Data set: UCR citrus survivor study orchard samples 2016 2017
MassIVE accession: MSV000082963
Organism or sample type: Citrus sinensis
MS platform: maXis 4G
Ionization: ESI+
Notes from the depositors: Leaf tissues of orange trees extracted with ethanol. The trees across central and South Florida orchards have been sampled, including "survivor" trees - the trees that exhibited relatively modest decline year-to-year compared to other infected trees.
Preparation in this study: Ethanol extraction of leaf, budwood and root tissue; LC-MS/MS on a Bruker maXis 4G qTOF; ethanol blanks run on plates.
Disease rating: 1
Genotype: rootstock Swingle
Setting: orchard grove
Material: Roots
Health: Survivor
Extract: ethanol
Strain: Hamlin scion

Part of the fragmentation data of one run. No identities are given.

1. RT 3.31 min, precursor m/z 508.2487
508.2492:100
130.0655:32
289.0535:24
159.0907:18
259.0955:13
290.0568:13
443.2032:13
394.1365:12
347.1677:12
207.0584:11
161.0647:11
195.0895:11
259.0606:10
387.1821:10
499.2438:10
263.1288:10
352.1376:10
235.1157:9
86.0958:9
219.0665:9
494.2683:9
251.0602:9
219.1424:9
442.7101:9
491.2320:8
324.1495:8
421.2059:8
266.1363:8
404.1240:8
177.1286:8
506.2922:8
227.0526:7
253.1216:7
425.2392:7
451.6756:7
342.1672:7

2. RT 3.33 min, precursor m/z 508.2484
508.2540:100
177.0570:24
289.0520:23
451.7055:23
259.1001:22
237.0875:21
152.0715:21
207.0619:19
505.2549:19
221.1898:18
428.2668:18
197.0872:17
166.0654:16
130.0694:15
498.7045:15
277.1091:15
235.1218:14
105.0364:14
133.0317:14
370.2117:14
341.2010:14
445.2374:14
175.1048:13
86.0955:13
506.6900:13
233.0763:12
247.0985:12
269.1980:12
135.0438:11
147.1193:11
163.1132:11
178.0394:11
181.0915:11
250.9735:11
372.7033:11
380.1338:11

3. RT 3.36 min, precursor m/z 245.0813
245.0793:100
203.0690:29
229.0835:19
190.0582:16
212.0469:15
184.0528:12
187.0375:11
106.0347:9
204.0670:9
205.0301:9
226.1255:7
177.0518:7
146.0578:7
182.0961:7
213.0496:7
219.0822:7
154.0793:6
227.0669:6
214.0598:6
132.0524:5
219.0463:5
168.0760:5
186.9815:5
228.0926:5
189.0506:4
230.0503:4
189.1855:4
170.0625:4
175.0748:4
200.1093:4

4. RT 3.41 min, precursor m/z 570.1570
404.0944:100
552.1448:44
275.0507:26
147.0432:24
177.0302:24
553.1511:15
226.0519:15
180.0496:14
405.0930:11
570.1603:10
119.0458:9
308.0912:7
179.0450:7
207.0647:6
231.0446:6
132.0560:5
227.0555:5
406.0884:5
329.0610:5
554.1488:5
152.0531:4
567.2360:4
477.1075:3
189.0337:3
378.1835:3
274.9699:3

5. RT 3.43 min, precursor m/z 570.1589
404.0937:100
552.1472:40
226.0524:29
147.0458:21
177.0320:17
275.0533:15
553.1472:14
405.0940:10
306.0712:9
406.0957:9
203.0695:7
233.0571:6
172.0248:6
119.0497:5
131.0482:5
570.1577:5
149.0567:5
277.0447:4
567.2440:4
180.0555:4
132.0546:4
274.1457:4
545.2778:4
130.0500:4
273.2203:4
187.0419:4
404.0071:4
158.0252:3
207.0670:3
276.0452:3
213.1214:3
549.6165:3

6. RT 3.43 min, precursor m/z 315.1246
149.0593:100
199.1124:22
105.0324:17
244.9998:16
200.1159:14
191.0284:12
170.0777:11
272.1070:10
95.0871:10
150.0591:9
137.0555:9
189.0535:9
215.0148:9
163.0755:8
216.0531:8
149.0216:8
155.0912:8
269.1158:8
284.1223:8
258.0763:7
177.0009:7
203.0703:7
138.0719:7
200.0746:7
256.0592:6
147.0472:6
198.0902:6
276.0771:6
273.1198:6
298.1437:6
129.0691:6
179.0840:6
185.0879:6
195.1094:6
255.0356:6
181.0797:5

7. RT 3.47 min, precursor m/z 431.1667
183.1131:100
274.0718:59
431.1623:20
184.1153:19
231.0515:15
168.0902:12
203.0572:9
183.0798:8
224.1111:6
186.0642:5
297.0437:5
175.0416:5
261.1165:5
273.8559:5
311.1750:5
207.1393:4
301.0181:4
157.0511:4
153.0668:4
211.1338:4
250.1236:4
306.0847:4
149.0158:4
185.0712:4
305.0553:4
377.1279:4
234.0878:4
230.0501:3
141.0388:3
183.0403:3
184.0865:3
187.0555:3
276.0667:3
316.1558:3
325.1563:3
325.1792:3

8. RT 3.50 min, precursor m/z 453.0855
203.0703:100
245.0814:47
175.0394:25
288.0869:17
204.0742:14
187.0379:11
246.0802:9
273.0601:9
205.0733:5
289.0946:4
453.0883:4

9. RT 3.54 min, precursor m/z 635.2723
471.2268:100
472.2307:37
262.1567:33
234.1595:24
443.2303:19
407.2144:18
425.2235:16
207.0658:11
576.2542:10
145.0649:10
337.1054:10
127.0366:9
294.1246:9
383.3607:9
397.2298:9
178.0978:8
417.2063:8
211.1098:8
157.1018:8
478.2099:8
131.0847:8
454.2281:8
214.0688:8
295.1077:8
327.1971:7
251.1406:7
444.2367:7
632.2658:7
213.1272:7
471.1560:7
541.6218:7
185.0947:7
247.0890:7
435.1475:7
190.0995:7
261.1488:7

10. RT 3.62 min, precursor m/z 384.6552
384.6555:100
363.1438:12
376.1502:11
375.6552:9
161.0546:6
117.0611:5
383.1013:5
107.0482:5
192.0126:5
240.0860:5
364.0910:5
221.0821:5
335.1320:5
219.0241:5
361.9037:5
280.1019:4
340.9147:4
353.1301:4
194.0666:4
201.0752:4
284.0641:4
332.0356:4
195.0756:4
201.1397:4
267.0942:4
314.1436:4
120.0891:4
228.0798:4
259.9896:4
292.0325:4
339.1446:4
361.6544:4
365.1563:4
208.0058:3
213.0283:3
250.0942:3

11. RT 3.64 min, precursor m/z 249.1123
249.1103:100
189.0534:73
131.0527:17
127.0409:16
231.1041:16
161.0548:11
213.0390:10
200.0201:9
87.0088:8
173.0567:8
186.9303:7
159.0459:6
199.0488:6
232.1115:6
246.0824:6
199.9348:5
190.0590:5
206.7632:4
203.9273:4
205.9137:3

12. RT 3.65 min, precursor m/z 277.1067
277.1091:100
229.0533:21
258.1128:21
175.0437:19
203.1069:14
203.0360:14
227.0770:14
185.0622:10
259.1080:8
176.1169:8
223.0926:8
243.0917:7
178.0196:7
240.1015:7
255.0730:7
118.0683:6
206.0313:6
202.0851:6
203.0631:6
211.8905:6
147.0467:5
226.0599:5
260.0953:5
275.1490:5
156.0926:5
201.0547:5
254.9450:4
249.1080:4
257.1391:4
205.0499:4
205.0251:3
230.1085:3
275.2007:3

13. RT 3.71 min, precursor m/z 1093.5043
547.2490:100
548.2543:28
487.2302:23
355.1894:17
441.2394:16
470.2257:16
544.1084:16
213.0941:15
469.2187:15
529.2384:14
451.2025:14
207.0637:13
293.1865:11
1089.4319:11
320.1744:11
369.1125:11
549.2772:10
405.1990:10
246.1067:10
309.1776:10
247.1273:9
312.1414:8
337.1681:8
215.0448:7
377.2080:7
542.6693:7
678.7266:7
393.1974:7
177.1791:7
285.1495:7
223.1163:7
389.1863:7
459.2478:7
474.1331:7
547.1550:7
855.3275:7

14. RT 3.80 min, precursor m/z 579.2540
290.1295:100
337.1047:36
291.1288:15
147.0450:9
139.0377:7
147.1143:7
361.2535:7
341.1641:7
577.2390:6
161.0707:6
395.2158:6
560.1962:6
201.0935:5
267.0672:5
305.2005:5
429.2386:5
293.1178:5
409.1829:5
153.0506:5
388.1025:5
201.1270:5
321.0692:5
325.1330:5
325.2361:5
331.1218:5
369.1958:5
411.2274:5
520.7075:5
528.1577:5
158.0921:4
205.0818:4
335.1461:4
490.1214:4
159.1220:4
190.0868:4
318.0988:4

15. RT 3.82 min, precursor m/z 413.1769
413.1780:100
187.0959:12
227.0881:12
194.1009:10
212.9788:8
130.0704:8
267.1159:8
300.2797:7
253.1478:7
365.0573:7
171.0817:7
122.0340:6
406.2415:6
400.1193:6
207.1035:6
255.0383:6
109.0982:5
411.1205:5
411.3479:5
167.1308:5
274.0150:5
394.1990:5
411.0724:5
411.1483:5
170.0995:4
175.1496:4
338.1144:4
377.2409:4
389.1076:4
411.2126:4
245.1407:4
264.0756:4
276.9930:4
312.1323:4
175.0433:4
278.0356:4

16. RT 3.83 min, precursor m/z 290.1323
290.1295:100
130.0656:34
233.1084:24
288.0849:13
245.0787:12
273.0614:8
142.0638:7
200.1030:6
161.0754:6
173.0704:5
258.0463:4
201.1116:4
203.0756:4
212.1125:4
246.0802:4
226.0396:3
270.1463:3
169.0740:3
130.0370:3
274.0607:3
200.0784:3
206.0944:3
131.0684:2
247.0896:2
288.1628:2
227.1387:2
188.0391:2
217.0859:2
255.0253:2
117.0539:2
234.1092:2
243.1591:2
252.1392:2
181.9143:2
113.0565:2
132.0388:2

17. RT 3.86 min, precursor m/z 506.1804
245.0810:100
203.0707:15
246.0856:14
262.1071:8
267.0641:4
259.0820:3

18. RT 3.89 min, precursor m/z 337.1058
337.1042:100
245.0602:7
243.1213:7
202.9864:6
306.9068:6
237.9921:6
271.1362:6
146.0665:6
297.0412:5
335.0926:5
277.2849:4

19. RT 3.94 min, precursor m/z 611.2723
207.0667:100
369.1180:24
175.0371:18
208.0710:11
147.0454:7
349.1444:6
176.0432:4
351.1091:4
225.0945:4

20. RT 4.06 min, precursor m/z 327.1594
327.1562:100
271.0933:45
239.0694:20
297.1184:19
298.1178:19
286.1175:15
285.1109:14
243.0581:12
227.0745:12
272.1016:11
97.9820:10
271.2079:9
191.0262:9
270.0769:8
281.1241:8
171.0783:8
239.0984:8
280.1059:8
116.0609:7
177.0595:7
195.0761:7
236.0853:7
273.0861:7
161.0845:7
211.0754:7
241.0496:7
171.0429:6
240.0717:6
242.1087:6
152.0613:6
240.0942:6
113.0233:6
199.0779:6
123.0390:6
170.9985:6
185.0651:6

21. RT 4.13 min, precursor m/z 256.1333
256.1359:100
226.0873:39
217.0528:21
227.0695:18
217.0818:16
212.1063:15
198.0923:13
158.0678:13
199.0688:12
229.0478:12
229.0856:12
173.0582:10
226.0598:10
137.0214:9
174.0971:9
240.1129:9
195.1332:8
213.0535:8
244.0749:8
203.0726:8
187.0019:7
202.0879:7
224.1080:7
239.1523:7
183.0539:7
198.0647:6
223.0539:6
201.0458:5

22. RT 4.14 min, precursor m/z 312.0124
312.0131:100
149.0590:12
275.0137:7
279.0639:7
176.0933:7
147.1158:6
216.0081:5
122.0229:5
199.1514:5
310.1925:5
236.1245:4
286.0811:4
257.0676:4
258.0818:4
103.0399:3
132.9872:3
290.0808:3
199.0435:3
145.1042:2

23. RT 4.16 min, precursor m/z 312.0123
312.0121:100
227.1722:9
149.0581:9
296.7112:5
203.1458:4
262.1011:4
145.1031:4
81.0695:4
174.0312:4
258.0639:4
304.3798:4
165.0942:3
260.9356:3
244.9889:3
259.9998:3
270.0106:3
191.1096:3
293.0289:3
269.3059:3
295.1152:3
210.0967:2
130.0526:2
157.0713:2
217.0333:2
290.0359:2

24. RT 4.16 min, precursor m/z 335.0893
290.0287:100
150.0623:34
270.0243:16
149.0677:10
292.0276:9
287.0948:8
288.0294:8
265.0541:7
291.0355:6
270.9584:6
302.1750:5
220.2398:5
194.1001:5
215.1058:5
275.1753:5
305.1319:5
333.1211:5
204.0082:4
273.8544:4
105.0353:4
258.0744:4
331.2134:3
268.9370:3
273.0123:3
217.0878:3
232.0661:3

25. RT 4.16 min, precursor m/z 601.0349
312.0128:100
290.0318:21
314.0131:17
292.0263:17
313.0153:13
330.0231:9
291.0297:4
119.0854:3
219.1013:3

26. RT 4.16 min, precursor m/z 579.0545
290.0314:100
292.0282:23
270.0236:19
288.0872:17
577.2330:16
459.2701:15
273.0648:10
289.9826:8
439.2146:7
563.2409:6
201.0958:6
514.3528:6
441.2758:6
175.1117:6
288.0307:6
423.2545:6
576.3444:6
272.0252:5
285.1234:5
271.1826:5
139.0746:5
291.9597:5
213.1200:5
214.1232:5
115.1432:4
229.0866:4
148.0279:4
291.0353:4
119.0483:4
197.0858:4
491.2682:4
153.0854:4
201.0577:4
233.1677:4
339.0537:4
358.2410:4

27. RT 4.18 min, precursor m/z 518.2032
224.1081:100
242.1180:55
105.0335:35
225.1097:15
243.1204:11
518.2066:6
221.1327:4
106.0356:4

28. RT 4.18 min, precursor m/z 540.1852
540.1846:100
317.0832:17
310.0727:3
498.4973:2
257.0616:1
299.1263:1
300.1172:1
537.2897:1
204.0677:1
245.0686:1
529.6020:1
199.1462:1
398.2141:1
306.1222:1
177.0380:1
251.0664:1
362.1918:1
510.0221:1
507.4904:1
157.1035:1
451.4950:1
477.2924:1
264.0953:1
284.7314:1
303.0623:1
207.0659:1
312.0188:1
315.1953:1
487.1648:1
173.1239:1
282.1120:1
299.0700:1
185.1328:1
229.1353:1
276.1114:1
422.0381:1

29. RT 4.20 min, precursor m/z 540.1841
540.1849:100
317.0856:19
498.4903:4
507.9982:3
318.0868:2
421.3270:2
315.0719:2
510.4965:2
122.0250:2
426.1691:2
338.0349:2
507.4769:2
537.2793:2
133.0997:2
291.1541:2
299.0764:2
187.1560:1
422.3657:1
216.8061:1
109.0606:1
151.0594:1
219.1789:1
282.1197:1
134.0996:1
224.1180:1
538.6672:1
97.0249:1
523.3105:1
171.1079:1
197.0990:1
258.9666:1
358.0412:1
383.1388:1
520.4176:1
503.2799:1
238.0674:1

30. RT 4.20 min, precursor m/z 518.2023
224.1074:100
242.1168:47
105.0350:27
225.1125:12
243.1170:7
277.1881:5
115.0406:4
259.0771:4
133.0453:4
243.0878:4
252.1009:4
329.0222:4
353.0927:3
120.0839:3
516.1847:3
226.1062:3
242.0502:3
436.1536:3
390.0974:3
499.1817:3

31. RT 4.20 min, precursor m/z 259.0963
259.0949:100
215.0599:23
229.0477:19
227.0688:16
201.0547:13
205.0521:12
243.0599:12
230.0530:7
214.0514:7
197.0498:5
198.0579:5
200.1138:5
161.0639:4
241.0957:4
217.0573:4
129.0736:4
257.1075:4
177.0533:4
162.0602:4
203.0682:4
231.0998:4
196.9443:3
203.1858:3
216.0598:3
200.0485:3
136.9812:3
213.0499:3
165.0854:3
209.0643:3
199.0799:3
213.0943:3
228.0773:3
257.0699:3
158.1098:3
187.0747:3
216.1352:3

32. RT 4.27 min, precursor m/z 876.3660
224.1081:100
242.1179:79
242.0818:20
876.3736:17
634.2164:15
225.1108:14
243.1231:11
105.0349:8
207.0683:6
127.0339:4
635.2122:4
244.1287:4
273.0653:4
275.0826:4
794.3084:4
277.1284:3
417.1003:3
634.1628:3
655.3168:3
253.0824:3
329.1436:3
346.2629:3
357.0876:3
375.1208:3

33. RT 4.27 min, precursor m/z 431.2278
431.2244:100
245.1401:42
169.0873:24
187.1002:23
111.0429:17
373.1905:12
129.0505:11
147.0567:11
227.1280:10
400.1708:9
374.1583:9
374.1969:8
188.0981:8
199.0782:8
291.0180:7
181.1068:7
101.0581:7
291.0649:7
366.8765:7
411.6866:7
185.0902:6
252.9325:6
255.0905:6
339.1031:6
97.0295:6
128.9386:6
243.1588:6
313.1246:6
402.2292:6
415.4517:5
418.1556:5
224.1067:5
322.0164:5
130.0636:5
220.0855:5
277.1906:5

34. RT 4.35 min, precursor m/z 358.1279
358.1297:100
286.0722:48
215.0605:11
356.1086:8
243.0546:7
271.0485:7
340.1212:6
287.0723:6
163.0789:5
284.0613:4
144.0588:4
256.1429:4
141.9866:4
287.7144:4
282.0768:4
318.9057:4
227.1093:3
298.0721:3
171.0098:3
253.0760:3
321.1675:3
170.9832:3
243.0927:3
272.0311:3
120.0372:3
247.1016:3
347.1097:3
115.0553:3
267.0952:3
345.1245:3
348.1450:3
356.2790:3
288.1259:2
161.0517:2
234.1018:2
319.0637:2

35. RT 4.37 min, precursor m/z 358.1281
358.1294:100
286.0706:59
284.0928:13
163.0773:12
336.1783:11
288.9248:11
135.0427:11
256.0716:10
135.0024:10
215.0590:10
287.0844:10
356.2144:10
105.0329:9
253.0053:8
326.1500:8
113.9648:7
255.0222:7
202.0792:7
285.9874:7
165.0747:7
90.9753:6
228.0652:6
282.0797:6
299.0796:6
127.0472:6
148.1071:6
221.0757:6
281.1930:6
285.0626:6
338.6754:6
340.1152:6
107.0465:6
220.1712:6
316.1400:5
323.1360:5
173.0444:5

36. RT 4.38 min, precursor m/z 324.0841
324.0823:100
309.0618:15
281.0810:15
322.1502:9
134.8339:6
150.0551:6
267.1541:6
322.1071:5
219.1073:5
241.0841:4
306.0984:4
314.0631:4
226.0827:4
229.0972:4
230.7532:4
259.0974:4
281.1660:4
313.1618:4
306.2477:4
243.0979:3
285.1114:3
189.0476:3
285.0758:3
219.0637:3
248.1470:3
271.0884:3
280.9430:3
256.0712:3
267.0582:3
312.0618:3
213.1585:3
220.0960:3
282.0567:3
294.0714:3
283.0326:3
175.0358:3

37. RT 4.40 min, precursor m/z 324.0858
324.0872:100
309.0601:20
285.1184:17
256.0735:12
281.0944:12
179.0140:12
259.0903:12
310.0628:11
261.1193:9
322.1102:9
203.0388:9
322.1548:8
271.0956:8
249.0311:7
305.1322:7
239.0708:7
320.2108:7
191.0181:6
227.0623:6
276.0970:6
150.0536:6
225.0786:6
260.0967:6
311.0835:6
191.8773:5
205.0935:5
255.9234:5
224.0387:5
255.1650:5
281.0422:5
154.0746:5
247.0632:5
254.0968:4
261.8033:4
273.0531:4

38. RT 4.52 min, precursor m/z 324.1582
324.1576:100
105.0329:48
202.1232:16
106.0375:4
203.1256:3
134.0596:3
285.1132:3
160.0722:2
306.1437:2
185.0948:2
242.1164:2
309.1667:2
213.8672:2
271.0967:2
308.1656:2

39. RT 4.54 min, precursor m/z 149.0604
149.0606:100
97.0125:12
121.0215:8
114.9653:7

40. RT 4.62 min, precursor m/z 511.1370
267.0608:100
511.1301:58
268.0711:19
285.0742:18
308.0888:12
466.1002:6
509.1303:6
141.0690:6
169.0523:5
286.0723:5
157.0561:5
427.1001:5
402.6547:5
163.0839:5
211.0380:5
233.0979:5
245.0812:5
443.1484:5
181.0872:4
319.9918:4
250.1318:4
256.1342:4
262.9771:4
281.1767:4
296.1506:4
461.2158:4
453.7068:4
265.0810:4
266.9967:4
269.0665:4
285.1079:4
350.9772:4
381.1270:4
508.1436:4
209.0849:4
219.1312:4
